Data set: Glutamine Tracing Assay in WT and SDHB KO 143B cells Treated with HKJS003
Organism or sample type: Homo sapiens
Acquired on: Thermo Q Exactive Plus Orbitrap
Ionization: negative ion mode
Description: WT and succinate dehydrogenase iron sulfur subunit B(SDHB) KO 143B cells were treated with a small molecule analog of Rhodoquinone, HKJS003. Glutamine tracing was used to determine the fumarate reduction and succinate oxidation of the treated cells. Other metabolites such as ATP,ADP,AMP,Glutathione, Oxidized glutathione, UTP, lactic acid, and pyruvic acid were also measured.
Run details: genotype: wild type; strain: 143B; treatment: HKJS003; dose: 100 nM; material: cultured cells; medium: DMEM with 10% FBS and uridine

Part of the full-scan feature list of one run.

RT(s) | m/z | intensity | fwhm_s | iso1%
167 | 140.045 | 9.2e4 | 22 | -
167 | 115.014 | 8.9e4 | 10 | -
167 | 104.024 | 7.8e4 | 12 | -
167 | 71.013 | 6.5e4 | 71 | -
167 | 84.019 | 5.8e4 | 9 | -
167 | 97.003 | 5.4e4 | 20 | -
168 | 192.066 | 3.9e5 | 32 | -
168 | 172.062 | 3.1e5 | 12 | -
168 | 93.008 | 2.8e5 | 13 | -
168 | 161.046 | 2.0e5 | 12 | -
168 | 135.067 | 1.3e5 | 13 | -
168 | 117.019 | 1.2e5 | 9 | -
168 | 162.078 | 1.1e5 | 15 | -
168 | 132.019 | 1.1e5 | 13 | -
168 | 178.061 | 1.1e5 | 9 | -
168 | 188.057 | 1.0e5 | 31 | -
168 | 159.030 | 9.5e4 | 22 | -
168 | 155.035 | 8.4e4 | 10 | -
168 | 149.035 | 7.9e4 | 9 | -
168 | 158.035 | 7.7e4 | 23 | -
168 | 148.062 | 7.5e4 | 10 | -
168 | 177.041 | 7.4e4 | 7 | -
168 | 205.073 | 7.4e4 | 29 | -
168 | 179.057 | 7.2e4 | 12 | -
168 | 232.084 | 6.9e4 | 3 | -
168 | 215.093 | 6.7e4 | 13 | -
168 | 217.073 | 6.7e4 | 6 | -
168 | 158.054 | 6.7e4 | 12 | -
168 | 126.019 | 6.2e4 | 26 | -
168 | 117.045 | 6.0e4 | 9 | -
168 | 147.055 | 5.9e4 | 12 | -
168 | 193.073 | 5.6e4 | 7 | -
168 | 108.032 | 5.5e4 | 12 | -
168 | 149.054 | 5.4e4 | 15 | -
170 | 220.065 | 1.3e5 | 27 | -
170 | 76.987 | 9.0e4 | 10 | -
170 | 552.297 | 6.2e4 | 138 | -
173 | 203.057 | 7.5e4 | 22 | -
173 | 92.032 | 6.5e4 | 12 | -
173 | 99.044 | 6.3e4 | 60 | -
173 | 182.047 | 6.2e4 | 6 | -
173 | 135.038 | 5.9e4 | 9 | -
173 | 131.043 | 5.4e4 | 9 | -
173 | 88.003 | 5.3e4 | 45 | -
173 | 227.105 | 5.3e4 | 13 | -
174 | 164.115 | 8.2e4 | 164 | -
177 | 241.072 | 8.9e4 | 24 | -
177 | 188.986 | 7.5e4 | 7 | -
177 | 151.039 | 5.8e4 | 76 | -
179 | 72.992 | 5.3e4 | 19 | -
180 | 107.037 | 9.3e4 | 12 | -
180 | 151.061 | 7.9e4 | 19 | -
180 | 209.045 | 7.5e4 | 31 | -
180 | 113.060 | 6.3e4 | 140 | -
180 | 115.014 | 5.8e4 | 9 | -
180 | 97.028 | 5.6e4 | 39 | -
180 | 126.055 | 5.5e4 | 90 | -
180 | 203.057 | 5.4e4 | 10 | -
182 | 180.989 | 7.0e4 | 130 | -
182 | 139.975 | 6.6e4 | 80 | -
183 | 76.003 | 1.9e5 | 9 | -
189 | 178.050 | 3.0e5 | 28 | -
189 | 142.050 | 6.6e4 | 127 | -
190 | 188.092 | 1.9e5 | 36 | -
190 | 236.096 | 1.3e5 | 145 | -
192 | 121.028 | 4.4e5 | 292 | -
192 | 192.060 | 2.7e5 | 29 | -
195 | 172.040 | 9.3e4 | 20 | -
195 | 172.070 | 6.0e4 | 23 | -
196 | 135.011 | 2.6e5 | 16 | -
198 | 241.083 | 1.6e5 | 16 | -
198 | 325.168 | 5.2e4 | 28 | -
199 | 176.020 | 1.9e5 | 12 | 16
200 | 76.003 | 1.9e5 | 7 | -
200 | 76.987 | 1.2e5 | 7 | -
200 | 117.020 | 8.8e4 | 15 | -
200 | 100.998 | 8.6e4 | 9 | -
200 | 180.077 | 7.4e4 | 51 | -
200 | 72.992 | 6.2e4 | 13 | -
200 | 97.003 | 6.1e4 | 12 | -
200 | 137.046 | 6.1e4 | 13 | -
200 | 84.019 | 5.9e4 | 22 | -
200 | 79.029 | 5.8e4 | 15 | -
200 | 94.040 | 5.5e4 | 12 | -
201 | 375.031 | 8.1e4 | 13 | 31
202 | 352.041 | 8.6e4 | 13 | -
203 | 176.038 | 1.8e5 | 25 | -
203 | 169.086 | 6.4e4 | 135 | -
203 | 111.044 | 5.9e4 | 79 | -
206 | 165.077 | 2.7e5 | 28 | -
209 | 146.027 | 6.6e4 | 19 | -
209 | 99.008 | 5.5e4 | 36 | -
211 | 94.003 | 1.9e5 | 9 | -
211 | 238.108 | 1.2e5 | 60 | -
211 | 376.134 | 9.4e4 | 33 | -
211 | 103.034 | 6.1e4 | 151 | -
212 | 454.112 | 4.0e5 | 45 | -
212 | 117.020 | 1.1e5 | 6 | -
212 | 155.036 | 8.6e4 | 12 | -
212 | 79.029 | 7.3e4 | 9 | -
212 | 164.071 | 6.7e4 | 55 | -
212 | 72.992 | 6.2e4 | 18 | -
212 | 94.040 | 5.9e4 | 9 | -
212 | 92.032 | 5.6e4 | 26 | -
212 | 108.032 | 5.4e4 | 13 | -
212 | 182.046 | 5.4e4 | 23 | -
212 | 173.118 | 5.3e4 | 15 | -
214 | 226.552 | 1.5e5 | 28 | -
214 | 455.115 | 9.1e4 | 50 | -
215 | 139.075 | 8.5e4 | 15 | -
217 | 122.966 | 6.5e4 | 70 | -
218 | 146.965 | 3.5e5 | 109 | -
218 | 76.003 | 2.1e5 | 7 | -
218 | 218.103 | 1.7e5 | 29 | -
218 | 93.045 | 8.6e4 | 23 | -
218 | 113.023 | 5.5e4 | 55 | -
218 | 219.088 | 5.3e4 | 12 | -
218 | 149.054 | 5.2e4 | 15 | -
219 | 143.915 | 6.7e4 | 15 | -
219 | 219.175 | 5.4e4 | 61 | -
221 | 248.998 | 6.7e4 | 12 | -
224 | 160.051 | 3.6e5 | 13 | -
224 | 116.024 | 3.5e5 | 6 | -
224 | 210.078 | 3.5e5 | 10 | -
224 | 158.046 | 3.2e5 | 6 | -
224 | 225.089 | 3.0e5 | 3 | 11
224 | 184.062 | 2.9e5 | 15 | -
224 | 212.094 | 2.7e5 | 13 | -
224 | 89.013 | 2.7e5 | 6 | -
224 | 214.073 | 2.6e5 | 10 | -
224 | 196.062 | 2.5e5 | 10 | -
224 | 117.019 | 2.4e5 | 4 | -
224 | 156.056 | 2.4e5 | 10 | -
224 | 155.035 | 2.3e5 | 6 | -
224 | 188.057 | 2.1e5 | 7 | -
224 | 237.089 | 2.1e5 | 3 | 5
224 | 174.066 | 2.0e5 | 12 | -
224 | 147.030 | 1.9e5 | 6 | -
224 | 191.057 | 1.9e5 | 13 | -
224 | 174.078 | 1.9e5 | 15 | -
224 | 203.093 | 1.9e5 | 10 | -
224 | 228.089 | 1.9e5 | 3 | -
224 | 159.030 | 1.8e5 | 16 | -
224 | 211.073 | 1.7e5 | 6 | -
224 | 200.057 | 1.7e5 | 15 | -
224 | 169.051 | 1.7e5 | 9 | -
224 | 158.071 | 1.7e5 | 13 | -
224 | 142.040 | 1.6e5 | 10 | -
224 | 243.100 | 1.6e5 | 3 | -
224 | 204.089 | 1.6e5 | 17 | -
224 | 239.105 | 1.4e5 | 3 | 5
224 | 230.105 | 1.4e5 | 3 | -
224 | 158.035 | 1.3e5 | 16 | -
224 | 115.029 | 1.3e5 | 6 | -
224 | 255.100 | 1.3e5 | 4 | -
224 | 224.094 | 1.3e5 | 3 | -
224 | 226.073 | 1.3e5 | 3 | -
224 | 201.089 | 1.3e5 | 6 | -
224 | 241.084 | 1.2e5 | 3 | -
224 | 205.073 | 1.2e5 | 26 | -
224 | 229.084 | 1.2e5 | 3 | -
224 | 232.084 | 1.2e5 | 3 | -
224 | 172.070 | 1.2e5 | 12 | -
224 | 197.083 | 1.1e5 | 6 | -
224 | 199.062 | 1.1e5 | 12 | -
224 | 252.100 | 1.1e5 | 3 | -
224 | 251.105 | 1.1e5 | 3 | 8
224 | 176.057 | 1.0e5 | 13 | -
224 | 240.089 | 1.0e5 | 3 | -
224 | 143.035 | 9.9e4 | 13 | -
224 | 227.104 | 9.9e4 | 3 | -
224 | 190.062 | 9.7e4 | 4 | -
224 | 172.051 | 9.6e4 | 9 | -
224 | 242.105 | 9.5e4 | 3 | -
224 | 267.100 | 9.4e4 | 4 | -
224 | 215.093 | 9.2e4 | 10 | -
224 | 230.068 | 9.2e4 | 3 | -
224 | 158.054 | 9.1e4 | 12 | -
224 | 108.032 | 8.5e4 | 15 | -
224 | 257.116 | 8.3e4 | 3 | -
224 | 189.041 | 7.9e4 | 13 | -
224 | 199.098 | 7.9e4 | 32 | -
224 | 269.116 | 7.8e4 | 4 | -
224 | 244.084 | 7.7e4 | 4 | -
224 | 266.116 | 7.7e4 | 4 | -
224 | 149.035 | 7.4e4 | 20 | -
224 | 238.085 | 7.4e4 | 3 | -
224 | 223.073 | 7.4e4 | 16 | -
224 | 218.068 | 7.3e4 | 20 | -
224 | 282.111 | 7.1e4 | 3 | -
224 | 264.101 | 6.9e4 | 3 | -
224 | 160.070 | 6.8e4 | 9 | -
224 | 226.109 | 6.8e4 | 3 | -
224 | 187.081 | 6.7e4 | 9 | -
224 | 147.055 | 6.6e4 | 17 | -
224 | 253.084 | 6.6e4 | 6 | -
224 | 227.068 | 6.6e4 | 4 | -
224 | 249.090 | 6.3e4 | 4 | -
224 | 222.078 | 6.3e4 | 4 | -
224 | 168.049 | 6.2e4 | 115 | -
